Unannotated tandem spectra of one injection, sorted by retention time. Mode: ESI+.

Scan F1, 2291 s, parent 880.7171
80.9921;211 | 86.0910;142 | 111.0340;112 | 119.0190;126 | 135.1150;301 | 149.1040;124 | 175.0540;107 | 183.9070;643 | 197.0710;473 | 203.0720;140 | 231.0360;136 | 263.0771;125 | 305.9391;999 | 504.3510;141 | 559.5640;119 | 576.5180;110 | 603.2610;104 | 603.6640;241 | 607.5450;168 | 612.6531;123 | 795.5840;104 | 862.8580;96

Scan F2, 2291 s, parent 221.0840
56.9520;43 | 58.9631;31 | 73.0490;201 | 74.9750;79 | 81.0710;24 | 83.0421;43 | 88.9281;32 | 91.0350;177 | 92.0561;30 | 93.0860;86 | 107.0850;27 | 108.9831;63 | 111.0960;41 | 121.1480;51 | 123.0151;38 | 135.0981;30 | 148.9541;999 | 177.0591;75 | 181.0770;31 | 195.1830;33 | 205.0370;26 | 209.0570;99

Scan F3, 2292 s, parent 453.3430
71.0880;79 | 94.9540;76 | 100.0520;78 | 101.0411;51 | 124.9971;56 | 137.0111;44 | 142.0000;52 | 149.0140;51 | 152.0650;47 | 186.9441;63 | 197.2251;48 | 209.1171;281 | 210.0680;243 | 257.3151;42 | 284.0840;52 | 336.2401;132 | 339.6570;51 | 354.1901;70 | 355.7130;68 | 393.3311;40 | 417.3040;88 | 435.3260;999

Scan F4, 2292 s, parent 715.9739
357.9190;239 | 384.7761;316 | 385.7791;704 | 399.7540;248 | 400.7230;279 | 426.7770;342 | 427.8380;839 | 441.7280;188 | 442.8011;401 | 468.9131;213 | 469.9390;762 | 484.9090;424 | 510.9100;230 | 511.8781;999 | 515.9060;496 | 522.8491;224 | 543.9000;425 | 564.8160;198 | 565.7590;247 | 580.0270;778 | 592.9570;330 | 606.9960;663

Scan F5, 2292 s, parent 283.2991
54.9441;103 | 142.1131;999

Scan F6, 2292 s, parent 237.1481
57.0170;927 | 58.9580;999 | 69.0191;659 | 97.0841;741 | 105.0730;569 | 107.0340;594 | 108.9580;612 | 111.0861;630 | 119.0880;634 | 121.0371;770 | 123.0200;545 | 133.1411;453 | 135.1320;536 | 137.0780;485 | 149.0110;368 | 161.0591;782 | 162.9470;428 | 176.9711;386 | 181.0990;471 | 191.1670;399 | 194.9530;476 | 219.2050;713

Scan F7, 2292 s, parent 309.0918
56.9640;172 | 58.9981;999 | 69.0541;30 | 71.0791;20 | 94.9141;35 | 109.0620;36 | 113.0000;33 | 117.0321;79 | 121.0871;19 | 123.0550;257 | 124.9971;23 | 128.9801;18 | 155.1780;20 | 165.0110;35 | 191.0251;19 | 207.2020;18 | 211.2600;17 | 225.1630;32 | 237.2461;22 | 252.9451;21 | 267.1830;52 | 291.1620;25

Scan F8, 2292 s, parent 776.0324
386.7550;430 | 401.8800;132 | 427.8000;182 | 428.8290;457 | 443.8000;404 | 469.9471;155 | 470.9200;834 | 474.7010;136 | 485.8061;316 | 511.7860;135 | 512.9351;999 | 516.8030;421 | 527.8420;129 | 528.8510;194 | 543.7820;138 | 544.9470;523 | 554.8320;201 | 566.8870;157 | 580.9600;591 | 593.8990;211 | 608.0281;396 | 717.8771;525

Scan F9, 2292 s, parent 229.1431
54.9510;47 | 57.0030;17 | 66.9540;11 | 69.0251;129 | 73.0350;17 | 83.0580;26 | 88.0430;73 | 97.0670;19 | 100.0790;999 | 101.0991;11 | 105.0300;13 | 108.0421;29 | 114.1160;85 | 115.0670;69 | 142.0420;22 | 150.9310;25 | 210.9770;11

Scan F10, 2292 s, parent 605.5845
67.0210;53 | 69.0040;52 | 71.0200;46 | 81.0760;88 | 83.0220;58 | 85.0410;36 | 92.9730;30 | 109.1380;34 | 135.0120;41 | 225.2210;32 | 264.2350;141 | 272.1980;45 | 299.3181;999 | 346.3961;859 | 346.8881;34 | 415.4620;28 | 430.7370;40 | 476.2370;32 | 498.2691;34 | 563.8990;36 | 569.4351;41 | 570.5541;804

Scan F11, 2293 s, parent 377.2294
71.0030;93 | 86.1151;89 | 97.0400;76 | 102.1401;734 | 105.0591;199 | 121.1630;157 | 128.8560;149 | 135.1520;245 | 136.0090;80 | 141.8900;156 | 143.1270;126 | 178.9120;143 | 205.9511;84 | 216.0120;75 | 292.0610;73 | 300.2310;78 | 318.2390;82 | 321.0490;75 | 335.0981;263 | 336.2071;999 | 360.2201;78 | 361.2550;158

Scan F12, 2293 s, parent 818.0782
124.8841;149 | 183.7860;267 | 184.1291;999 | 285.0851;131 | 356.7971;334 | 384.8351;390 | 426.8260;146 | 460.5250;135 | 468.9071;295 | 510.9320;216 | 519.1350;126 | 522.6230;182 | 525.7810;332 | 526.1570;166 | 534.7720;137 | 537.7391;177 | 552.9590;443 | 576.4380;186 | 584.7280;128 | 633.9590;126 | 767.9320;149 | 781.1700;166

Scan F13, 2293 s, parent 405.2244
71.0360;847 | 85.1021;594 | 137.1441;259 | 148.9870;940 | 151.0271;274 | 159.0461;256 | 185.1190;277 | 221.8580;307 | 222.9400;671 | 223.9711;309 | 224.8670;293 | 225.1910;450 | 226.0151;380 | 227.0900;378 | 228.0921;546 | 284.9541;419 | 295.9821;364 | 298.0861;531 | 300.2850;256 | 302.1810;266 | 363.1471;999 | 387.1880;456

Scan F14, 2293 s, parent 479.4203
70.9721;61 | 80.9570;53 | 83.0990;50 | 88.0740;181 | 97.0830;56 | 110.9950;57 | 142.0690;999 | 149.1210;43 | 166.9800;74 | 221.1771;42 | 222.0640;52 | 225.0961;64 | 227.1381;78 | 240.0700;43 | 241.0120;56 | 297.1450;51 | 298.1660;119 | 300.0810;44 | 301.0061;60 | 302.0210;75 | 372.0660;92 | 461.5500;45

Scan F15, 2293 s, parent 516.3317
73.9510;80 | 85.0240;49 | 89.9831;57 | 100.0210;37 | 102.0900;999 | 119.0460;327 | 127.1170;110 | 131.0120;41 | 135.1521;39 | 152.9171;51 | 155.0410;34 | 285.0970;35 | 294.3080;40 | 321.1701;39 | 327.2791;225 | 343.1651;37 | 355.2111;553 | 403.3101;63 | 411.2850;44 | 412.3631;61 | 415.2921;81 | 481.2190;47

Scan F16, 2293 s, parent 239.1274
56.9990;517 | 58.9630;179 | 66.9700;145 | 69.0190;163 | 71.0650;168 | 72.9041;365 | 85.0330;128 | 89.1221;489 | 91.1040;882 | 93.0920;106 | 95.0581;434 | 97.0840;119 | 105.0210;345 | 109.0611;211 | 121.0490;118 | 123.0211;206 | 133.0430;217 | 151.0450;110 | 161.1240;128 | 162.9240;121 | 168.9440;108 | 221.0940;999

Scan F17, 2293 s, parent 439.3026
71.0600;14 | 81.0870;23 | 83.0710;33 | 85.0520;50 | 89.0000;18 | 97.0671;17 | 102.0231;48 | 109.0520;17 | 113.0591;16 | 139.1221;14 | 196.2230;17 | 197.1111;26 | 241.0270;17 | 249.2470;16 | 327.1071;880 | 339.3400;17 | 379.2260;102 | 382.7050;19 | 383.1761;999 | 403.4021;17 | 421.3751;51 | 422.2721;16

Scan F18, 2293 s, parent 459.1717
56.9750;161 | 90.9751;155 | 119.1251;213 | 148.9261;473 | 159.0050;999 | 166.9450;400 | 168.0470;318 | 202.0990;140 | 221.1800;597 | 222.0501;403 | 224.9971;912 | 226.0260;679 | 239.1720;660 | 240.0011;346 | 246.1511;136 | 282.0561;160 | 298.9400;269 | 300.0481;554 | 369.8100;131 | 370.1320;151 | 382.3260;196 | 383.2330;919

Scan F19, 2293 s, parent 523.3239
66.9540;62 | 68.9160;68 | 71.0320;187 | 81.0240;107 | 83.0460;230 | 84.9891;77 | 95.0760;242 | 104.0851;586 | 109.0220;109 | 111.0590;63 | 137.0271;81 | 149.0541;59 | 183.9841;999 | 185.1060;273 | 211.2280;49 | 221.2460;58 | 225.0391;61 | 365.0950;68 | 463.2090;536 | 467.3190;48 | 479.4891;48 | 505.4561;134

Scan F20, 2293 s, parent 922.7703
81.0571;340 | 86.0810;225 | 95.1150;414 | 146.9871;296 | 163.0401;232 | 164.9720;220 | 184.1810;999 | 258.8500;184 | 285.2430;294 | 307.0030;284 | 383.1270;203 | 502.3200;196 | 533.5621;187 | 575.7740;262 | 577.5210;586 | 654.7200;365 | 778.6690;347 | 784.8210;188 | 788.7280;223 | 808.4141;200 | 837.7930;263 | 869.3520;192

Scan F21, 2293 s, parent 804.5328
81.0840;40 | 86.0860;111 | 121.1000;30 | 146.9570;214 | 184.0700;264 | 185.0541;51 | 284.9231;31 | 490.1031;39 | 495.3560;51 | 495.7771;31 | 496.3571;36 | 508.3140;36 | 551.2270;33 | 551.8520;29 | 552.4000;100 | 599.7001;30 | 600.5161;46 | 608.5340;125 | 621.7670;50 | 622.4880;999 | 664.4850;33 | 746.5740;435

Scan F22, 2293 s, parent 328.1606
56.9470;123 | 58.0080;55 | 68.9480;50 | 73.0450;124 | 85.0890;80 | 88.0911;67 | 91.0600;68 | 92.9500;49 | 98.9871;295 | 153.0241;47 | 174.9901;52 | 221.0681;785 | 224.7680;80 | 225.0890;183 | 228.0470;41 | 232.8480;50 | 233.8751;60 | 239.1560;999 | 251.0020;51 | 252.0700;52 | 268.2061;66 | 310.1400;89

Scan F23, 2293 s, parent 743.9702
184.0800;158 | 271.3270;78 | 384.7010;204 | 399.6630;128 | 412.8180;413 | 427.7470;381 | 428.9650;81 | 454.8050;450 | 468.6620;93 | 469.8061;381 | 470.3881;66 | 483.9081;136 | 496.7990;499 | 497.2730;94 | 511.8311;581 | 525.7610;109 | 526.2141;147 | 538.8730;915 | 578.7290;120 | 620.9000;999 | 701.8750;109 | 743.9600;629

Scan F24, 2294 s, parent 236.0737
44.9500;38 | 55.9481;182 | 56.9601;415 | 58.0320;93 | 58.9280;36 | 77.0770;84 | 95.0930;443 | 102.0800;71 | 104.0291;187 | 104.9921;130 | 124.1570;31 | 133.0291;96 | 140.8750;463 | 152.0661;37 | 159.0171;81 | 162.1260;36 | 171.0531;34 | 179.0510;84 | 180.0310;335 | 194.1840;37 | 218.1360;62 | 218.9971;999

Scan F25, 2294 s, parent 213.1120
54.9931;408 | 56.9750;458 | 69.0270;999 | 72.9660;141 | 81.0060;149 | 83.0630;238 | 85.0431;103 | 92.9981;133 | 95.0660;196 | 97.1070;195 | 99.0280;543 | 107.1040;106 | 110.9411;262 | 122.9940;101 | 125.9690;258 | 126.9880;140 | 129.0861;187 | 138.9880;121 | 141.0210;360 | 143.0100;119 | 157.0610;303 | 185.1201;147

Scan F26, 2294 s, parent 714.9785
355.7940;157 | 383.7550;883 | 398.8670;273 | 399.7470;149 | 424.7310;150 | 425.8300;976 | 440.8120;242 | 466.7140;151 | 467.9420;745 | 482.7521;228 | 509.0610;175 | 509.9120;999 | 513.7310;278 | 514.0690;296 | 520.7750;149 | 526.0320;223 | 541.9970;378 | 562.8730;253 | 578.0161;560 | 591.1360;157 | 605.0510;537 | 714.9771;286

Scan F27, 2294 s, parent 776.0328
227.1130;215 | 271.0220;506 | 386.8730;280 | 387.7801;289 | 429.0231;302 | 443.8521;187 | 470.7620;313 | 471.9000;585 | 479.3170;204 | 491.1690;282 | 507.2500;249 | 512.9610;356 | 513.9520;999 | 517.9191;446 | 519.3721;409 | 545.4061;271 | 545.9340;792 | 563.3411;256 | 582.0081;655 | 594.7751;197 | 608.8820;262 | 718.9070;417

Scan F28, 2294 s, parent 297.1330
56.9711;341 | 69.0301;214 | 71.0910;135 | 73.0450;273 | 81.0380;291 | 82.9840;163 | 91.0490;222 | 93.0050;89 | 95.0940;94 | 97.0120;171 | 109.0530;106 | 110.9891;96 | 121.0571;112 | 149.0201;88 | 199.1611;82 | 224.8700;212 | 225.1750;200 | 225.9410;112 | 227.0401;999 | 280.8540;104 | 282.8640;88 | 283.2340;93

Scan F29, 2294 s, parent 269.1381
42.9140;53 | 54.9111;312 | 56.9400;299 | 69.0580;53 | 71.0810;320 | 81.0271;85 | 81.9080;37 | 85.0571;63 | 85.9511;65 | 99.0991;999 | 99.9820;619 | 126.1291;48 | 139.0490;47 | 154.0180;50 | 158.1100;169 | 194.0341;45 | 196.0480;79 | 197.0070;39 | 210.1230;81 | 224.1561;42 | 228.0040;156 | 242.1110;41

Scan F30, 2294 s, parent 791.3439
86.0570;19 | 104.0080;23 | 184.0181;999 | 184.9830;37 | 198.9721;21 | 269.2341;17 | 314.3690;172 | 315.2950;410 | 315.7241;27 | 521.5441;25 | 549.3540;18 | 587.5110;18 | 601.5620;22 | 609.2070;24 | 609.6321;34 | 651.4991;27 | 651.8730;30 | 698.2791;21 | 733.5530;65 | 744.3041;17 | 774.7710;26 | 775.3660;82

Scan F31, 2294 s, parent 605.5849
74.0020;57 | 81.0390;58 | 82.0561;54 | 82.9820;86 | 95.0400;145 | 100.0361;56 | 109.0480;83 | 123.1430;67 | 163.1141;58 | 225.2200;71 | 265.2300;72 | 266.2720;125 | 299.2910;418 | 299.8590;109 | 300.1940;127 | 346.2050;327 | 347.3080;594 | 386.9271;52 | 519.1430;61 | 564.9850;69 | 571.6030;999 | 588.4600;53

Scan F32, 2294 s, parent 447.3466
56.9771;281 | 72.9500;170 | 85.0881;548 | 90.8870;206 | 99.1140;222 | 118.9441;145 | 141.9951;290 | 148.9350;999 | 150.0660;536 | 167.0960;147 | 168.0641;197 | 224.0280;128 | 239.1320;125 | 281.3000;144 | 341.9361;164 | 343.0890;144 | 359.1381;178 | 359.8290;246 | 360.1830;176 | 361.0860;255 | 361.4000;135 | 362.0060;635

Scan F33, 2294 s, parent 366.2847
54.9450;335 | 58.9340;971 | 68.9820;464 | 70.0011;354 | 71.0450;321 | 81.0441;587 | 83.0430;999 | 88.0301;474 | 89.0740;493 | 97.0840;478 | 99.0601;356 | 101.0320;828 | 109.0500;493 | 115.0940;397 | 121.1550;450 | 135.1640;527 | 157.1211;637 | 163.0701;682 | 197.9970;609 | 268.2601;393 | 331.2760;564 | 349.4320;492

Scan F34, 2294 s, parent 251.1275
56.9341;303 | 69.0720;112 | 83.0040;143 | 95.0290;427 | 98.9790;870 | 105.0250;154 | 107.0390;86 | 119.9920;178 | 123.0010;84 | 135.1240;85 | 145.1060;77 | 148.9951;999 | 152.0291;129 | 152.9990;343 | 163.0981;201 | 175.0480;143 | 191.1851;201 | 195.0270;93 | 205.0710;115 | 209.0791;157 | 214.8810;80 | 233.0461;468

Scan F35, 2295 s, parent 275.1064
56.9270;106 | 69.0980;76 | 71.0470;96 | 81.1120;134 | 83.1060;104 | 86.9290;68 | 95.0900;154 | 105.0640;999 | 109.0950;133 | 111.1001;104 | 121.0801;140 | 123.1341;273 | 135.1490;170 | 136.9530;101 | 140.8471;77 | 148.9610;162 | 161.0570;111 | 165.0351;89 | 173.1210;92 | 177.0760;90 | 197.0251;465 | 257.1631;283

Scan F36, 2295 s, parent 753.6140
86.0500;42 | 124.9201;17 | 183.9890;999 | 185.0860;232 | 186.0141;125 | 570.6130;70

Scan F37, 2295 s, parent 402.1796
72.9730;86 | 90.9621;58 | 98.9250;999 | 100.0611;385 | 129.0570;91 | 149.0090;107 | 149.9880;61 | 156.9491;72 | 166.9420;147 | 171.1410;190 | 185.0550;140 | 221.1541;155 | 222.0701;273 | 225.0180;403 | 226.0610;426 | 227.1450;75 | 238.9751;237 | 240.0310;272 | 295.1460;107 | 296.1030;430 | 300.0280;199 | 314.1770;191

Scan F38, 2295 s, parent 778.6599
81.0021;173 | 86.1170;149 | 184.0270;385 | 227.1340;160 | 239.1240;302 | 243.1071;249 | 254.9070;432 | 271.0731;999 | 479.4821;245 | 491.4110;434 | 507.4281;242 | 513.9711;210 | 521.6340;130 | 533.3860;138 | 535.5800;252 | 544.9030;145 | 566.8481;141 | 581.9581;205 | 595.4891;333 | 654.5800;259 | 719.1910;185 | 719.6000;164

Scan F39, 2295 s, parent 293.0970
56.9690;107 | 58.9400;108 | 71.0631;42 | 81.0060;54 | 83.0020;84 | 85.0861;42 | 94.9510;65 | 99.1061;40 | 101.0260;651 | 120.9940;49 | 123.0240;999 | 131.0310;44 | 137.0180;42 | 148.9530;195 | 151.1250;44 | 163.0600;45 | 189.1731;40 | 197.1200;116 | 237.1741;73 | 251.0620;55 | 257.0691;45 | 275.3090;45

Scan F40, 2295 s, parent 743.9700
184.0831;336 | 184.9680;47 | 286.3130;999 | 357.1230;92 | 359.1390;72 | 386.7230;87 | 401.8540;46 | 412.9440;49 | 414.6580;208 | 430.2070;47 | 456.6910;153 | 457.1060;75 | 471.8410;101 | 472.2171;49 | 497.9230;57 | 498.9220;273 | 512.8141;95 | 513.7321;309 | 514.3831;45 | 527.9020;94 | 540.9200;341 | 622.8831;296

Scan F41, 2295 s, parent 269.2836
54.9530;309 | 56.9131;132 | 69.0180;70 | 71.0060;40 | 79.0821;24 | 80.9631;71 | 83.0590;80 | 95.1061;44 | 97.0921;51 | 99.0490;999 | 100.9850;22 | 109.1341;38 | 111.1280;41 | 125.1240;43 | 135.0640;30 | 153.0701;29 | 159.0331;31 | 167.0401;30 | 195.0890;62 | 209.0690;33 | 213.2190;26 | 251.1071;36

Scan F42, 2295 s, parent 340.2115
57.0501;999 | 83.1111;260 | 97.0681;309 | 100.0910;505 | 110.9930;244 | 112.0410;233 | 149.0840;214 | 165.0591;522 | 175.1030;220 | 182.1930;234 | 193.0810;449 | 209.1761;220 | 210.1051;414 | 213.2051;558 | 221.1000;271 | 227.0581;295 | 249.0831;482 | 267.1240;353 | 277.1741;356 | 284.2480;248 | 305.2861;290 | 326.2260;225

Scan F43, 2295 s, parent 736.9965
102.0840;131 | 184.0891;238 | 384.6740;145 | 384.9820;127 | 426.9020;273 | 441.6971;325 | 468.7710;181 | 469.0860;370 | 482.8941;196 | 510.9440;452 | 514.7860;186 | 525.9131;188 | 537.8790;151 | 541.8580;155 | 552.8640;430 | 580.7850;134 | 592.9390;152 | 619.8920;267 | 620.2730;160 | 659.0110;999 | 670.3450;169 | 683.5391;143

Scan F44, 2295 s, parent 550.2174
91.0081;30 | 221.0990;69 | 221.9491;49 | 223.1560;48 | 224.8701;41 | 239.0150;107 | 240.1140;96 | 241.0880;115 | 297.1520;39 | 300.0510;42 | 300.9810;48 | 356.6801;379 | 372.1041;47 | 383.6690;41 | 384.1560;42 | 384.7831;999 | 402.8380;51 | 426.8220;706 | 440.5161;30 | 468.8890;427 | 497.2910;51 | 511.0020;184

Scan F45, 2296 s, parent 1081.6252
147.0500;129 | 184.1471;292 | 314.0240;228 | 315.1151;999 | 327.9850;141 | 403.1991;382 | 423.1600;191 | 434.9570;164 | 435.3380;406 | 473.0630;580 | 473.5561;283 | 474.0510;164 | 490.7630;240 | 506.2790;133 | 619.6790;184 | 653.4800;200 | 672.6171;164 | 768.3271;670 | 769.1100;484 | 909.6620;159 | 977.5810;152 | 997.6401;177

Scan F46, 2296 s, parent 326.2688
56.9951;438 | 58.9770;999 | 61.9930;105 | 69.0900;108 | 71.0400;211 | 74.0120;97 | 83.0961;76 | 87.9581;350 | 94.9850;148 | 111.0560;67 | 117.1151;308 | 121.0240;312 | 145.1360;83 | 165.0010;146 | 175.1190;99 | 183.0480;304 | 241.9370;675 | 255.7691;75 | 272.9600;71 | 284.1530;111 | 285.1301;80 | 309.1400;122

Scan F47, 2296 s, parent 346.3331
54.9350;478 | 56.9630;785 | 68.9710;706 | 71.0980;774 | 74.0700;526 | 81.0321;670 | 83.1110;767 | 88.1251;390 | 96.0351;387 | 97.0480;667 | 98.9910;999 | 101.9850;389 | 111.0880;491 | 121.0620;450 | 123.1501;422 | 148.9800;474 | 163.0541;416 | 290.1950;505 | 293.1480;396 | 317.8980;766 | 328.2380;538 | 328.9471;564

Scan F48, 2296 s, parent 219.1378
44.9410;496 | 54.9890;414 | 56.0111;182 | 83.0890;345 | 84.0340;394 | 88.9900;105 | 90.0070;109 | 101.0991;402 | 101.9770;282 | 111.1141;719 | 111.9520;347 | 112.8410;102 | 128.9951;262 | 130.0411;171 | 134.0491;105 | 155.1111;392 | 156.0251;999 | 173.1540;197 | 174.0300;794 | 176.1510;192 | 200.2500;136 | 203.1740;121

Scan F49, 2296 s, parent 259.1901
55.0440;229 | 56.9820;313 | 68.9970;235 | 71.0330;237 | 81.0671;249 | 93.1210;188 | 95.0410;220 | 97.1290;181 | 100.9881;340 | 107.0251;181 | 109.0381;240 | 111.0360;466 | 121.1290;228 | 123.0480;999 | 129.0030;398 | 134.9960;245 | 146.9800;495 | 148.9691;195 | 174.9600;592 | 189.0931;178 | 217.0990;705 | 241.2011;220

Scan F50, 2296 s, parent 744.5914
86.0020;29 | 95.1260;12 | 125.0600;26 | 184.0181;999 | 184.8851;28 | 256.0331;11 | 270.9590;19 | 271.9380;16 | 455.7310;13 | 470.4321;10 | 512.8041;20 | 539.8030;12 | 578.8000;11 | 603.5750;122 | 621.6370;21 | 622.1210;15

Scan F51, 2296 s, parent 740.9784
85.0780;95 | 95.0371;138 | 184.1170;533 | 185.0580;500 | 186.0800;133 | 225.2701;162 | 287.2110;100 | 298.9380;158 | 453.4901;98 | 467.4400;841 | 481.3161;341 | 495.4500;999 | 508.9921;197 | 509.5250;147 | 522.8250;91 | 523.4600;261 | 535.6890;245 | 536.0260;165 | 548.1920;99 | 549.9070;108 | 551.5990;161 | 617.9000;255

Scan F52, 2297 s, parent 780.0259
146.9480;273 | 184.0770;522 | 270.8351;219 | 431.0080;228 | 445.7420;170 | 470.6970;213 | 472.7860;330 | 487.8620;403 | 492.3260;230 | 513.9510;220 | 515.0320;445 | 518.6890;226 | 546.8290;338 | 578.5740;188 | 582.9540;370 | 591.8871;212 | 597.4800;999 | 608.0901;162 | 609.1340;214 | 609.9750;276 | 720.0800;703 | 721.5540;545

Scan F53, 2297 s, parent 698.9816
149.0120;338 | 150.0390;87 | 167.0410;187 | 221.0790;407 | 222.1750;203 | 225.0860;630 | 226.0370;199 | 239.0440;999 | 240.1160;349 | 295.0591;430 | 296.0760;403 | 299.0360;305 | 299.7240;103 | 300.1220;257 | 313.2590;82 | 356.8281;82 | 369.2121;120 | 370.1761;425 | 370.8420;83 | 514.8490;98 | 556.9520;202 | 634.8710;430

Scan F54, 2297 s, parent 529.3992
59.9240;18 | 85.0930;20 | 102.0991;203 | 104.1001;671 | 123.0420;10 | 184.0470;999 | 185.0930;21 | 258.1530;29 | 346.2680;24 | 433.2180;12 | 511.1660;49 | 511.5050;120

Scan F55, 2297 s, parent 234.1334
44.9090;133 | 54.9901;172 | 56.9611;122 | 70.9830;46 | 83.0870;148 | 85.0391;32 | 89.0350;136 | 99.1290;57 | 101.0710;102 | 111.1220;607 | 121.9761;56 | 129.0260;155 | 135.9901;44 | 147.1790;43 | 155.0470;710 | 162.0771;32 | 173.0840;884 | 178.0240;62 | 199.0600;109 | 205.9301;62 | 216.0801;67 | 217.0850;999

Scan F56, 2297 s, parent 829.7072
86.0141;91 | 135.1240;45 | 150.9840;128 | 184.0201;837 | 203.0951;46 | 285.0891;168 | 297.1440;57 | 299.1810;999 | 545.4490;48 | 549.3210;55 | 550.4011;343 | 551.3051;80 | 563.3700;524 | 565.3141;73 | 570.5281;90 | 605.4860;127 | 646.4421;262 | 646.9391;48 | 679.7820;53 | 770.4640;131 | 801.8270;43 | 811.6940;61

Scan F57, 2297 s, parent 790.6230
83.1181;16 | 85.0990;19 | 87.0861;17 | 95.0620;22 | 121.0001;12 | 124.9811;20 | 184.0771;999 | 185.0571;248 | 186.0181;113 | 263.1761;12 | 268.2560;12 | 491.4980;17 | 493.4100;27 | 495.4480;20 | 519.5541;12 | 545.4720;16 | 549.4051;16 | 575.4241;14 | 577.5330;25 | 607.5310;29 | 649.4960;21 | 731.5350;42

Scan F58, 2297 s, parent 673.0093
202.1441;91 | 353.0961;130 | 368.1140;97 | 380.8420;496 | 384.7831;138 | 395.7861;146 | 396.7470;137 | 422.8480;487 | 437.7110;65 | 438.9431;98 | 464.8441;413 | 480.1750;96 | 493.8801;103 | 494.6601;67 | 506.9930;842 | 507.9680;81 | 521.8810;423 | 549.0360;999 | 554.9471;75 | 580.8390;107 | 581.5170;67 | 601.4710;78

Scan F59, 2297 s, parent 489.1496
73.0690;64 | 74.0950;120 | 85.0520;55 | 105.0390;999 | 119.1071;153 | 120.1021;56 | 122.9911;518 | 127.8550;58 | 147.0450;47 | 166.9591;68 | 319.1761;92 | 327.2661;60 | 328.1920;154 | 377.1880;168 | 401.0770;288 | 403.4540;54 | 411.1451;738 | 415.1310;59 | 418.9060;221 | 433.1851;142 | 471.4831;196 | 472.1801;117

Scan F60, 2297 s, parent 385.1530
72.9850;369 | 74.0510;175 | 91.1281;233 | 149.1140;367 | 150.9350;201 | 166.9330;364 | 221.0890;279 | 222.0820;200 | 223.2680;307 | 224.9890;999 | 226.0330;261 | 226.7950;781 | 227.1520;794 | 239.0660;393 | 240.1250;174 | 241.0410;713 | 296.9800;180 | 298.1220;164 | 300.9370;229 | 301.3300;182 | 358.6680;466 | 359.0730;284

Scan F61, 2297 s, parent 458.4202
56.9911;71 | 74.0091;70 | 88.9011;64 | 109.1461;158 | 121.0820;133 | 122.9680;65 | 125.1601;44 | 127.1400;999 | 139.0260;44 | 153.0840;149 | 181.1030;291 | 185.1800;84 | 194.0080;60 | 199.0680;245 | 203.0830;579 | 295.1840;54 | 308.2930;402 | 315.0600;78 | 315.3940;48 | 356.8591;69 | 402.7140;83 | 405.2940;78

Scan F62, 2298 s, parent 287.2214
54.9130;224 | 57.0460;352 | 62.9400;224 | 69.0850;999 | 83.0730;283 | 85.0120;166 | 95.0190;213 | 97.0300;204 | 99.0480;564 | 105.0310;201 | 106.9860;229 | 109.0571;230 | 111.1231;697 | 125.1261;224 | 133.0110;185 | 147.0741;173 | 149.1331;201 | 161.0210;237 | 163.0141;228 | 226.9440;171 | 269.1920;620 | 271.0260;175

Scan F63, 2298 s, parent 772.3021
69.0601;18 | 97.0031;22 | 148.8821;49 | 166.9130;41 | 184.0950;999 | 185.0501;35 | 221.0530;139 | 225.0180;135 | 226.8600;22 | 238.9820;300 | 268.3210;89 | 281.0141;17 | 294.8180;46 | 295.1800;78 | 298.8620;48 | 299.2081;58 | 313.1071;30 | 369.0520;65 | 490.0600;97 | 575.0721;20 | 631.5730;17 | 728.3860;28

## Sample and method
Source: Homo sapiens
Mass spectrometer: Orbitrap Eclipse
Preparation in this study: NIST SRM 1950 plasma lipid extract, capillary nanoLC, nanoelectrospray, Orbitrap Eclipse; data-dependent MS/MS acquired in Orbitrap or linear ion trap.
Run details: method: MS/MS in quadrupole linear ion trap; material: plasma (NIST SRM 1950 reference material)
Data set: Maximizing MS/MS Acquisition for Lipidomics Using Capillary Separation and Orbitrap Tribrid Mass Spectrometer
